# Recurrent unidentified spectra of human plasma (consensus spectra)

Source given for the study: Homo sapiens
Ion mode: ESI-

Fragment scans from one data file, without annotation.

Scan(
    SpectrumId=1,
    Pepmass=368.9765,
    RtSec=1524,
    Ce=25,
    peaks=[(368.9763, 343), (218.9861, 181), (169.9927, 22), (168.9893, 1000), (118.9926, 109)]
)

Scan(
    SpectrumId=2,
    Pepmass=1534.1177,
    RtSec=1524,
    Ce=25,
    peaks=[(750.5439, 44), (464.3142, 100), (446.3035, 22), (327.2325, 51), (305.2486, 20), (304.2361, 109), (303.2328, 1000), (283.2638, 41), (283.2429, 21), (279.2325, 24), (259.2426, 47)]
)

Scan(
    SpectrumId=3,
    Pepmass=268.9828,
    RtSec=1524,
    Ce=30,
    peaks=[(268.9830, 88), (251.2014, 74), (189.1280, 23), (189.0917, 116), (188.1159, 40), (141.0915, 36), (126.9049, 1000), (119.9956, 26), (118.9924, 944), (79.9570, 80), (62.9639, 30)]
)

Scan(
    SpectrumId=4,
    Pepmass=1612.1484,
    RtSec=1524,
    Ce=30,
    peaks=[(480.3091, 42), (306.2518, 107), (305.2483, 1000), (303.2328, 32), (281.2486, 35), (279.2328, 103), (256.2363, 29), (255.2328, 344), (224.0691, 21), (168.0430, 36)]
)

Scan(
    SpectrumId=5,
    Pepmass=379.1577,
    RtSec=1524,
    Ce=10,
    peaks=[(379.1576, 1000), (361.1472, 7)]
)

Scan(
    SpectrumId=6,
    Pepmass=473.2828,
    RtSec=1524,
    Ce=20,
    peaks=[(473.3611, 79), (473.3235, 14), (473.2821, 1000), (472.3489, 8), (472.3151, 6)]
)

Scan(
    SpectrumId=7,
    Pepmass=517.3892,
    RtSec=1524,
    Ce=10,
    peaks=[(517.4231, 10), (517.3886, 1000), (517.3534, 7), (516.3762, 32)]
)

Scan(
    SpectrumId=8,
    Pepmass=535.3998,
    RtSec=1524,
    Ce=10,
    peaks=[(535.3992, 1000), (368.9364, 8)]
)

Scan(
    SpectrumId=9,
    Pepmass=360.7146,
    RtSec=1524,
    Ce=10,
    peaks=[(361.2017, 12), (361.1671, 22), (360.7142, 1000), (360.3344, 8), (360.2993, 11), (360.2620, 19), (360.2235, 19), (359.9926, 7)]
)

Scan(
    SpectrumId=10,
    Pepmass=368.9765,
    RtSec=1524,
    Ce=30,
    peaks=[(368.9763, 188), (218.9861, 115), (169.9927, 22), (168.9893, 1000), (118.9926, 224)]
)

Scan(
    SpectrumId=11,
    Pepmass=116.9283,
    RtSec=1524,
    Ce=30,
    peaks=[(116.9283, 1000), (99.9256, 996), (73.0293, 66)]
)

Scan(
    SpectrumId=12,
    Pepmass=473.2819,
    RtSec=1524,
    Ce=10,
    peaks=[(473.3619, 47), (473.3221, 43), (473.2812, 1000), (472.3476, 7), (472.3138, 10)]
)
